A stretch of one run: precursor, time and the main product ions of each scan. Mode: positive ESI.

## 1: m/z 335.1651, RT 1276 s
very strong (>50%): 335.166 | medium (4-15%): 62.982, 85.101, 89.060, 95.086, 135.135, 148.963, 214.989, 266.289

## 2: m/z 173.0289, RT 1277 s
very strong (>50%): 159.014 | strong (15-50%): 173.029 | medium (4-15%): 116.966, 130.982, 144.998, 156.998 | weak (<4%): 155.071

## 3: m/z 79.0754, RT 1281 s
very strong (>50%): 63.998 | strong (15-50%): 61.011 | medium (4-15%): 62.019 | weak (<4%): 62.990

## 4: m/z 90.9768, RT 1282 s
very strong (>50%): 65.039 | strong (15-50%): 64.952, 70.948, 83.028

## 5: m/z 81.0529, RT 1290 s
very strong (>50%): 81.053 | strong (15-50%): 65.994 | medium (4-15%): 63.007 | weak (<4%): 53.039, 54.042, 64.014, 64.986, 79.054

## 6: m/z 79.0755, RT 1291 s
very strong (>50%): 63.998 | strong (15-50%): 61.011 | medium (4-15%): 62.019 | weak (<4%): 62.990

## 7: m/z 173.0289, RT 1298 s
very strong (>50%): 159.013 | strong (15-50%): 173.029 | medium (4-15%): 116.966, 130.982, 144.998, 156.998

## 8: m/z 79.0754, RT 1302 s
very strong (>50%): 63.998 | strong (15-50%): 61.011 | medium (4-15%): 62.019 | weak (<4%): 62.990

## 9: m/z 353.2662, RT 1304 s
very strong (>50%): 353.267 | strong (15-50%): 90.977, 308.295 | medium (4-15%): 54.937, 61.885, 80.948, 217.082, 261.037, 343.300

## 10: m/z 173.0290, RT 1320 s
very strong (>50%): 159.013 | strong (15-50%): 173.029 | medium (4-15%): 116.966, 130.982, 144.998, 156.998 | weak (<4%): 111.045, 155.070

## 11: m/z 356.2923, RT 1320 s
very strong (>50%): 356.287 | medium (4-15%): 62.961, 64.972, 142.939, 158.188, 222.743, 223.941

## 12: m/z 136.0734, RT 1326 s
very strong (>50%): 136.022 | strong (15-50%): 136.112 | medium (4-15%): 136.062, 136.076

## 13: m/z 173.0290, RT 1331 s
very strong (>50%): 159.013 | strong (15-50%): 173.029 | medium (4-15%): 116.966, 130.982, 144.998, 156.998 | weak (<4%): 111.044, 155.071

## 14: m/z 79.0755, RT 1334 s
very strong (>50%): 63.998 | strong (15-50%): 61.011 | medium (4-15%): 62.019 | weak (<4%): 62.990

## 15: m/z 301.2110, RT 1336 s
very strong (>50%): 301.212 | medium (4-15%): 189.016 | weak (<4%): 87.931, 121.955, 127.828, 129.919, 178.161, 232.005, 236.078, 274.852

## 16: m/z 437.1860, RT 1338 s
very strong (>50%): 301.211 | strong (15-50%): 90.977, 369.147

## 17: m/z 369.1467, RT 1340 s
very strong (>50%): 301.212, 369.147 | medium (4-15%): 90.977 | weak (<4%): 109.101, 209.250, 327.078

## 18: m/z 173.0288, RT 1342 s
very strong (>50%): 159.013 | strong (15-50%): 173.029 | medium (4-15%): 116.966, 130.982, 144.998, 156.998 | weak (<4%): 111.044

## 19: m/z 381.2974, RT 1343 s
very strong (>50%): 81.070, 95.086, 381.297 | strong (15-50%): 67.054, 69.024, 82.921, 83.096, 107.086, 118.881, 123.051, 175.788, 244.026, 313.085

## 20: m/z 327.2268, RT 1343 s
very strong (>50%): 327.227 | medium (4-15%): 89.060 | weak (<4%): 57.070, 67.054, 68.070, 85.015, 130.911, 140.147, 222.216, 250.955, 313.204, 313.970

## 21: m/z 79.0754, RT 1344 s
very strong (>50%): 63.998 | strong (15-50%): 61.011 | medium (4-15%): 62.019 | weak (<4%): 62.990

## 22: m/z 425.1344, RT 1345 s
very strong (>50%): 357.147, 365.194 | strong (15-50%): 281.136 | medium (4-15%): 207.063, 309.131, 327.141 | weak (<4%): 322.311, 369.152, 383.204

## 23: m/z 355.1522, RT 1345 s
very strong (>50%): 142.939, 355.153 | weak (<4%): 57.070, 90.977, 91.057, 275.195, 323.182

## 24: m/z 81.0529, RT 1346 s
very strong (>50%): 81.053 | medium (4-15%): 63.007, 65.994 | weak (<4%): 54.042, 64.015, 79.054

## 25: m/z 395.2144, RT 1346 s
very strong (>50%): 327.101, 327.227 | medium (4-15%): 90.977

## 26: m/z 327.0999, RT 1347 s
very strong (>50%): 327.100 | weak (<4%): 57.070, 89.060, 183.961, 247.147, 293.247

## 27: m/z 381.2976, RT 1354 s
very strong (>50%): 381.298 | medium (4-15%): 81.070 | weak (<4%): 67.054, 79.054, 83.086, 93.070, 95.086, 107.072, 107.086, 109.101, 121.101, 205.940, 209.762, 292.812

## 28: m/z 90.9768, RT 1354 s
very strong (>50%): 65.039 | strong (15-50%): 56.006, 63.913

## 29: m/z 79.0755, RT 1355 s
very strong (>50%): 63.998 | strong (15-50%): 61.011 | medium (4-15%): 62.019 | weak (<4%): 62.990

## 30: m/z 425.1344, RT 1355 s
very strong (>50%): 357.147 | strong (15-50%): 281.136, 365.194 | weak (<4%): 207.063, 309.131, 322.311, 327.142, 369.152

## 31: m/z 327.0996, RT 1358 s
very strong (>50%): 327.100 | weak (<4%): 57.070, 89.060, 90.977, 148.912, 165.125, 182.177, 225.021, 237.042

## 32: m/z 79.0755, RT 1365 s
very strong (>50%): 63.998 | strong (15-50%): 61.011 | medium (4-15%): 62.019 | weak (<4%): 62.990

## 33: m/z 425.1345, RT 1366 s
very strong (>50%): 357.147 | strong (15-50%): 281.136, 365.194 | weak (<4%): 207.063, 309.131, 327.141, 369.151, 375.157

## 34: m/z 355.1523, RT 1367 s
very strong (>50%): 142.939, 355.153 | weak (<4%): 73.047, 82.945, 91.058, 275.196

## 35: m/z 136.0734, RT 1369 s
very strong (>50%): 136.076 | strong (15-50%): 69.976, 80.050

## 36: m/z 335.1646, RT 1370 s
very strong (>50%): 335.166 | medium (4-15%): 78.089, 157.116, 303.142 | weak (<4%): 61.997, 104.138, 130.899

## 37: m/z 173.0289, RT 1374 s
very strong (>50%): 159.013 | strong (15-50%): 173.029 | medium (4-15%): 116.966, 130.982, 144.998, 156.998 | weak (<4%): 111.045, 155.071

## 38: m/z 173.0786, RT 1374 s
very strong (>50%): 159.014, 173.079 | medium (4-15%): 116.966, 130.982, 144.998, 156.998 | weak (<4%): 155.071

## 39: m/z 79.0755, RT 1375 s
very strong (>50%): 63.998 | strong (15-50%): 61.011 | medium (4-15%): 62.019 | weak (<4%): 62.990

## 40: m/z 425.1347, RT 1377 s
very strong (>50%): 357.147, 365.194 | strong (15-50%): 281.136 | medium (4-15%): 309.131 | weak (<4%): 207.063, 322.311, 327.141, 369.152

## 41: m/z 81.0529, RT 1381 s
very strong (>50%): 81.053 | medium (4-15%): 63.007, 65.994 | weak (<4%): 54.042, 64.014, 64.986, 79.054

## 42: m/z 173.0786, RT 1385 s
very strong (>50%): 159.013, 173.079 | medium (4-15%): 116.966, 130.982, 144.998, 156.998 | weak (<4%): 155.070

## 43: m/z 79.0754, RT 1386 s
very strong (>50%): 63.998 | strong (15-50%): 61.011 | medium (4-15%): 62.019 | weak (<4%): 62.990

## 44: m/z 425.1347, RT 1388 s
very strong (>50%): 357.147, 365.194 | strong (15-50%): 281.136 | medium (4-15%): 309.131 | weak (<4%): 207.063, 322.311, 327.141, 369.154

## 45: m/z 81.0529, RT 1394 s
very strong (>50%): 81.053 | medium (4-15%): 63.007, 65.994 | weak (<4%): 53.039, 54.042, 64.014, 79.054

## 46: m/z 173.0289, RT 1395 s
very strong (>50%): 159.013 | strong (15-50%): 173.029 | medium (4-15%): 116.966, 130.982, 144.998, 156.998

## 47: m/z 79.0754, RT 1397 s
very strong (>50%): 63.998 | strong (15-50%): 61.011 | medium (4-15%): 62.019 | weak (<4%): 62.990

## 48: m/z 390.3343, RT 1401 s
very strong (>50%): 360.324 | medium (4-15%): 358.152 | weak (<4%): 57.051, 141.097, 154.925, 181.233, 261.746

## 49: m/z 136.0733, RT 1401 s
very strong (>50%): 136.076 | strong (15-50%): 80.050, 97.964

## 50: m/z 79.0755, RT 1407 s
very strong (>50%): 63.998 | strong (15-50%): 61.011 | medium (4-15%): 62.019 | weak (<4%): 62.990

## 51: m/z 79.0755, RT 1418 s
very strong (>50%): 63.998 | strong (15-50%): 61.011 | medium (4-15%): 62.019 | weak (<4%): 62.990

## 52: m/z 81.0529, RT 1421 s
very strong (>50%): 81.053 | medium (4-15%): 65.994 | weak (<4%): 54.042, 63.007, 64.015, 79.054

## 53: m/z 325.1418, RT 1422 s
very strong (>50%): 142.939 | strong (15-50%): 325.142 | medium (4-15%): 86.097, 91.054 | weak (<4%): 95.045, 233.165

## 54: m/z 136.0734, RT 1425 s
very strong (>50%): 136.076 | strong (15-50%): 124.902

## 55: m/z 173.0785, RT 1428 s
very strong (>50%): 159.013, 173.079 | medium (4-15%): 116.966, 130.982, 144.998, 156.998

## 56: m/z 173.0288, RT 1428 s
very strong (>50%): 159.013 | strong (15-50%): 173.029 | medium (4-15%): 116.966, 130.982, 144.998, 156.998 | weak (<4%): 155.070

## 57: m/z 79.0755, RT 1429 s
very strong (>50%): 63.998 | strong (15-50%): 61.011 | medium (4-15%): 62.019 | weak (<4%): 62.990

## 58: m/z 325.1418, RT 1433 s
very strong (>50%): 142.939 | strong (15-50%): 325.142 | medium (4-15%): 86.097

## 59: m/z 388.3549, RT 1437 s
very strong (>50%): 388.356 | medium (4-15%): 66.096, 74.922, 85.084, 89.060, 100.871, 117.843, 120.854, 157.139, 197.847, 208.096, 260.293, 263.986

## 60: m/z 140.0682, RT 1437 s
very strong (>50%): 74.097, 140.068 | medium (4-15%): 82.883, 114.089 | weak (<4%): 50.007, 51.009, 83.917

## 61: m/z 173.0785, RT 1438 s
very strong (>50%): 159.013, 173.079 | medium (4-15%): 116.966, 130.982, 144.998, 156.998 | weak (<4%): 111.045, 155.071

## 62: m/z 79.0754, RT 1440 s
very strong (>50%): 63.998 | strong (15-50%): 61.011 | medium (4-15%): 62.019 | weak (<4%): 62.990

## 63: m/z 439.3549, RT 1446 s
very strong (>50%): 371.163 | medium (4-15%): 407.329, 439.353 | weak (<4%): 95.086

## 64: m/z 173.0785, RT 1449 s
very strong (>50%): 159.013, 173.079 | medium (4-15%): 116.966, 130.982, 144.998, 156.998 | weak (<4%): 111.044

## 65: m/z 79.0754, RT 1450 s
very strong (>50%): 63.998 | strong (15-50%): 61.011 | medium (4-15%): 62.019 | weak (<4%): 62.990

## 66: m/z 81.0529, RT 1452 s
very strong (>50%): 81.053 | medium (4-15%): 65.994 | weak (<4%): 53.039, 54.042, 63.007, 64.015, 64.986, 79.054

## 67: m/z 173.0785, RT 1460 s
very strong (>50%): 159.013, 173.079 | medium (4-15%): 116.966, 130.982, 144.998, 156.998 | weak (<4%): 111.044

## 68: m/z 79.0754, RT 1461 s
very strong (>50%): 63.998 | strong (15-50%): 61.011 | medium (4-15%): 62.019 | weak (<4%): 62.990

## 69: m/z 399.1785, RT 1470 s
very strong (>50%): 399.179 | strong (15-50%): 142.939 | medium (4-15%): 296.296 | weak (<4%): 69.070, 83.088, 87.007, 152.980, 206.906, 233.780, 258.185, 260.743, 297.785, 319.223, 357.180

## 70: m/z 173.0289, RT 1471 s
very strong (>50%): 159.013 | strong (15-50%): 173.029 | medium (4-15%): 116.966, 130.982, 144.998, 156.998 | weak (<4%): 155.070

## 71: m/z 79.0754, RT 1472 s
very strong (>50%): 63.998 | strong (15-50%): 61.011 | medium (4-15%): 62.019 | weak (<4%): 62.990

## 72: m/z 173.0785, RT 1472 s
very strong (>50%): 159.013 | strong (15-50%): 173.079 | medium (4-15%): 116.966, 130.982, 144.998, 156.998

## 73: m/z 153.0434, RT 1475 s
very strong (>50%): 104.948, 106.964 | strong (15-50%): 118.964, 120.980 | medium (4-15%): 88.953, 116.948, 122.959, 124.974, 125.039, 134.959, 136.975 | weak (<4%): 56.965, 76.953, 91.940, 93.022, 107.037, 138.990, 148.975

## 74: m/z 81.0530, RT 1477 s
very strong (>50%): 81.053 | medium (4-15%): 63.007, 65.994 | weak (<4%): 54.042, 64.015, 79.054

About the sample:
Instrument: Q Exactive HF
Preparation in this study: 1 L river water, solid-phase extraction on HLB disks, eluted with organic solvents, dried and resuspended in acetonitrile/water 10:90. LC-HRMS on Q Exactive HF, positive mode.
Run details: method: LC-HRMS Q Exactive HF, positive mode; material: river surface water; setting: river, Luxembourg monitoring; extract: solid-phase extraction (HLB disk), acetonitrile/water 10:90
Dataset: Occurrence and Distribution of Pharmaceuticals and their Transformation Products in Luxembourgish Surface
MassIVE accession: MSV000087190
